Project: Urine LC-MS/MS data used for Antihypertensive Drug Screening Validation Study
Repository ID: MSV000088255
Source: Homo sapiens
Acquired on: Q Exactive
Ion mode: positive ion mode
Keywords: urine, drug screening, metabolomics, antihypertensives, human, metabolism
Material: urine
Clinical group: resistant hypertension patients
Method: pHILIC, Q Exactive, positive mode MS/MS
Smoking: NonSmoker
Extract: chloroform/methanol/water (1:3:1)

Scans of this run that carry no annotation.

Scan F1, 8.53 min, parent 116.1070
# TOP (over 50%)
116.1067, 98.0961, 99.1045
# HIGH (15 to 50%)
84.0810
# MID (4 to 15%)
86.0597, 114.0656, 72.0806
# LOW (up to 4%)
112.0510

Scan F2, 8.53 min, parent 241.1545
# TOP (over 50%)
241.1533
# HIGH (15 to 50%)
58.0653
# MID (4 to 15%)
84.0811, 70.0651, 196.0965
# LOW (up to 4%)
128.1073, 98.0960, 168.1010, 144.1013, 125.0228

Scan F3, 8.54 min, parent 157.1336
# TOP (over 50%)
113.1068, 116.1065
# HIGH (15 to 50%)
70.0649, 98.0969, 96.0808, 99.1045
# MID (4 to 15%)
114.0908, 157.1337, 84.0810, 72.0810

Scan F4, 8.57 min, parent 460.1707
# TOP (over 50%)
284.1378
# HIGH (15 to 50%)
460.1711, 269.1158, 252.1116, 254.0937
# MID (4 to 15%)
226.0974, 268.1083, 120.0815, 240.1125, 147.0551

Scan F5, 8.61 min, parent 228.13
# TOP (over 50%)
114.0667, 115.0694
# MID (4 to 15%)
115.0624, 70.0650, 72.0810, 166.0974
# LOW (up to 4%)
86.0710

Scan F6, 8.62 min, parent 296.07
# TOP (over 50%)
85.0286
# HIGH (15 to 50%)
107.0489, 167.0271
# MID (4 to 15%)
60.0811, 237.0749, 130.0502, 134.0477, 84.0445, 56.0499, 57.0337

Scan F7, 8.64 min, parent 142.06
# TOP (over 50%)
96.0637
# HIGH (15 to 50%)
97.0710, 95.0601
# MID (4 to 15%)
96.0577, 69.0532
# LOW (up to 4%)
124.0596, 97.0657, 68.0497, 98.0795, 54.0342

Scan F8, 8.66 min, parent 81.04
# TOP (over 50%)
54.0344
# HIGH (15 to 50%)
53.9979
# LOW (up to 4%)
50.9237

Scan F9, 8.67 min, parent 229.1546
# TOP (over 50%)
229.1533, 70.0651
# HIGH (15 to 50%)
142.0867
# MID (4 to 15%)
58.0653, 96.0811, 60.0812, 114.0556
# LOW (up to 4%)
114.0911, 68.0496, 124.0749

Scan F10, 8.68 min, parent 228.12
# TOP (over 50%)
114.0657, 115.0696
# MID (4 to 15%)
115.0624
# LOW (up to 4%)
86.0712

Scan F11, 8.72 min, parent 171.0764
# TOP (over 50%)
171.0755, 96.0686, 125.0707
# HIGH (15 to 50%)
95.0602, 97.0757
# MID (4 to 15%)
68.0498, 81.0447

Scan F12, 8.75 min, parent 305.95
# TOP (over 50%)
282.9329, 193.9980, 62.9293
# HIGH (15 to 50%)
187.8828, 305.9469
# MID (4 to 15%)
122.9613, 123.9817, 217.0135, 210.8998
# LOW (up to 4%)
112.0510

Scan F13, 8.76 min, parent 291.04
# TOP (over 50%)
195.9972, 291.0438
# HIGH (15 to 50%)
64.9275
# MID (4 to 15%)
124.9592, 219.0137, 125.9804, 177.9858
# LOW (up to 4%)
112.0510, 153.9761, 168.0018

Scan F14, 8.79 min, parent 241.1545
# TOP (over 50%)
241.1532
# HIGH (15 to 50%)
58.0652
# MID (4 to 15%)
84.0811, 70.0650, 196.0967
# LOW (up to 4%)
128.1070, 98.0960, 144.1012, 168.1030, 81.0336

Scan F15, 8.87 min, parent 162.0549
# TOP (over 50%)
134.0596, 162.0551
# HIGH (15 to 50%)
106.0651
# MID (4 to 15%)
79.0539, 133.0524, 68.0130, 107.0489, 53.0391, 117.0570
# LOW (up to 4%)
89.0388

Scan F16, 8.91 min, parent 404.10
# TOP (over 50%)
291.0433, 195.9969
# HIGH (15 to 50%)
64.9274
# MID (4 to 15%)
124.9587, 219.0136, 125.9802, 193.9982, 149.9974
# LOW (up to 4%)
62.9293, 137.0593

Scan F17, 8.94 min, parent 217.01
# TOP (over 50%)
193.9984
# HIGH (15 to 50%)
62.9293, 217.0140
# MID (4 to 15%)
122.9614, 123.9818
# LOW (up to 4%)
112.0508, 175.9873, 121.9666, 109.9666, 151.9770

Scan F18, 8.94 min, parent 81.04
# TOP (over 50%)
54.0342
# HIGH (15 to 50%)
53.9977

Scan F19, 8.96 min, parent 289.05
# TOP (over 50%)
193.9982, 289.0476
# HIGH (15 to 50%)
62.9294, 122.9616
# MID (4 to 15%)
123.9819, 217.0137, 112.0508
# LOW (up to 4%)
151.9769, 175.9866, 109.9666

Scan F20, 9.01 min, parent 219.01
# TOP (over 50%)
195.9967
# HIGH (15 to 50%)
64.9274, 219.0129
# MID (4 to 15%)
124.9603, 125.9801
# LOW (up to 4%)
177.9845, 71.0605, 112.0510, 153.9761, 138.9755

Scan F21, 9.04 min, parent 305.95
# TOP (over 50%)
282.9288, 193.9981
# HIGH (15 to 50%)
62.9294, 187.8829, 305.9468
# MID (4 to 15%)
122.9616, 217.0136, 123.9818, 210.8999, 264.9199

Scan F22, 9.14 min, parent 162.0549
# TOP (over 50%)
134.0595, 162.0551
# HIGH (15 to 50%)
106.0650
# MID (4 to 15%)
79.0544, 76.0395, 107.0488, 68.0133, 133.0524, 53.0389, 117.0574

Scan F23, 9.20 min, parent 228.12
# TOP (over 50%)
114.0657, 115.0694
# MID (4 to 15%)
115.0624, 86.0709
# LOW (up to 4%)
110.0717, 87.0749, 72.0810

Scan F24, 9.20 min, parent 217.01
# TOP (over 50%)
193.9983
# HIGH (15 to 50%)
62.9295, 217.0139
# MID (4 to 15%)
122.9617, 123.9821, 112.0512, 144.1013
# LOW (up to 4%)
175.9878, 109.0763, 151.9770

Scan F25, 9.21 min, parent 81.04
# TOP (over 50%)
54.0342
# HIGH (15 to 50%)
53.9977
# LOW (up to 4%)
76.0879, 53.0389

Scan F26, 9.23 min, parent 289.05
# TOP (over 50%)
193.9984, 289.0479
# HIGH (15 to 50%)
114.0659, 62.9295, 122.9615
# MID (4 to 15%)
217.0142, 123.9820, 112.0510, 166.0041
# LOW (up to 4%)
136.9772

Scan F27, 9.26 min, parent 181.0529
# TOP (over 50%)
69.0335
# HIGH (15 to 50%)
99.0437, 145.0324, 163.0419
# MID (4 to 15%)
81.0336, 115.0214, 85.0107, 133.0320, 87.0264, 103.0208

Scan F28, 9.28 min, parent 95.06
# TOP (over 50%)
53.9978, 54.0343, 95.0601
# MID (4 to 15%)
68.0496

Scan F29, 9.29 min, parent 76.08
# TOP (over 50%)
58.0655, 59.0730

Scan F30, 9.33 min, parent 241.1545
# TOP (over 50%)
241.1533
# HIGH (15 to 50%)
58.0652
# MID (4 to 15%)
84.0811, 70.0651, 196.0963
# LOW (up to 4%)
128.1074, 144.1013, 98.0961, 168.1011, 72.0804

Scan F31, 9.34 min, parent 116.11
# TOP (over 50%)
72.0811
# MID (4 to 15%)
73.0839, 55.0547, 56.0579, 116.1067
# LOW (up to 4%)
70.0649, 75.0999, 98.0970

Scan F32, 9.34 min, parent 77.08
# TOP (over 50%)
59.0688, 60.0766
# HIGH (15 to 50%)
77.0788

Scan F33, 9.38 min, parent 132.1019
# TOP (over 50%)
132.1012
# HIGH (15 to 50%)
58.0652, 59.0732
# MID (4 to 15%)
86.0961, 88.0753, 114.0911, 70.0649
# LOW (up to 4%)
86.0596, 72.0804, 84.0810

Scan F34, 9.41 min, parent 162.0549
# TOP (over 50%)
134.0596, 162.0551
# HIGH (15 to 50%)
106.0651
# MID (4 to 15%)
79.0540, 133.0524, 107.0488, 68.0130, 53.0391, 117.0571
# LOW (up to 4%)
96.0443

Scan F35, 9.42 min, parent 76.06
# TOP (over 50%)
58.0655, 59.0730

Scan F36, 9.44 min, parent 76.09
# TOP (over 50%)
58.0654, 59.0734

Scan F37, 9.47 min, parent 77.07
# TOP (over 50%)
59.0687, 60.0765

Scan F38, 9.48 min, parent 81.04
# TOP (over 50%)
54.0343
# HIGH (15 to 50%)
53.9978
# LOW (up to 4%)
73.9345, 50.9275, 56.9475

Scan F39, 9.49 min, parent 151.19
# TOP (over 50%)
76.0759
# HIGH (15 to 50%)
58.0655, 59.0731

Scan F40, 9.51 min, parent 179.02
# TOP (over 50%)
156.0073, 58.0655
# MID (4 to 15%)
119.9916, 104.9681
# LOW (up to 4%)
59.0730, 62.9293, 122.9784

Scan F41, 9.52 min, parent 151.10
# TOP (over 50%)
76.0759
# HIGH (15 to 50%)
58.0655, 59.0731

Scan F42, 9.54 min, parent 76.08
# TOP (over 50%)
58.0655, 59.0734

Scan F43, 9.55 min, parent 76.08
# TOP (over 50%)
58.0654, 59.0734

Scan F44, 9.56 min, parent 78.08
# TOP (over 50%)
58.0653, 59.0732
# HIGH (15 to 50%)
78.0795, 60.0723
# MID (4 to 15%)
61.0798, 60.0657
# LOW (up to 4%)
61.0732

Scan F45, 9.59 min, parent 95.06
# TOP (over 50%)
53.9978, 54.0342
# HIGH (15 to 50%)
95.0599
# LOW (up to 4%)
68.0496

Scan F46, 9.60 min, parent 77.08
# TOP (over 50%)
59.0688, 60.0766
# HIGH (15 to 50%)
77.0788

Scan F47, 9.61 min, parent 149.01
# TOP (over 50%)
125.9974, 62.9294
# MID (4 to 15%)
132.0435, 59.0493, 74.0710
# LOW (up to 4%)
121.9654, 76.0759, 73.0644, 61.8856, 70.0666

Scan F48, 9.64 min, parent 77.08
# TOP (over 50%)
59.0688, 60.0766
# HIGH (15 to 50%)
77.0789

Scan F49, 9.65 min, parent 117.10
# TOP (over 50%)
76.0758, 58.0654, 59.0734

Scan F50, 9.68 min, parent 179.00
# TOP (over 50%)
156.0073, 58.0656
# HIGH (15 to 50%)
119.9916, 104.9680
# MID (4 to 15%)
59.0730, 90.9158, 62.9293, 102.9524
# LOW (up to 4%)
137.9986

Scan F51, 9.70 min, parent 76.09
# TOP (over 50%)
58.0655, 59.0730

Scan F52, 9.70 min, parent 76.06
# TOP (over 50%)
58.0655, 59.0730

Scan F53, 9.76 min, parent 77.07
# TOP (over 50%)
59.0688, 60.0766

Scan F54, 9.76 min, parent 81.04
# TOP (over 50%)
54.0343
# HIGH (15 to 50%)
53.9977
# LOW (up to 4%)
75.0758

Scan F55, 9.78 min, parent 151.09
# TOP (over 50%)
76.0760
# HIGH (15 to 50%)
58.0656, 59.0731

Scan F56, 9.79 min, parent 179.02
# TOP (over 50%)
119.9917, 104.9683
# HIGH (15 to 50%)
156.0075, 90.9161, 102.9525, 122.9786
# MID (4 to 15%)
160.9941, 136.9936, 58.0652, 100.9367

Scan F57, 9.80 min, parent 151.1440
# TOP (over 50%)
76.0760
# HIGH (15 to 50%)
58.0656, 59.0731

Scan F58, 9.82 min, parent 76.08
# TOP (over 50%)
58.0655, 59.0734

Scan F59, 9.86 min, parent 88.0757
# TOP (over 50%)
88.0753, 70.0650
# MID (4 to 15%)
53.0389
# LOW (up to 4%)
71.0492, 60.0809, 58.0651

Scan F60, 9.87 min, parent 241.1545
# TOP (over 50%)
241.1532
# HIGH (15 to 50%)
58.0656
# MID (4 to 15%)
84.0810, 70.0650, 196.0961
# LOW (up to 4%)
128.1069, 98.0960, 144.1013, 168.1031, 114.0553
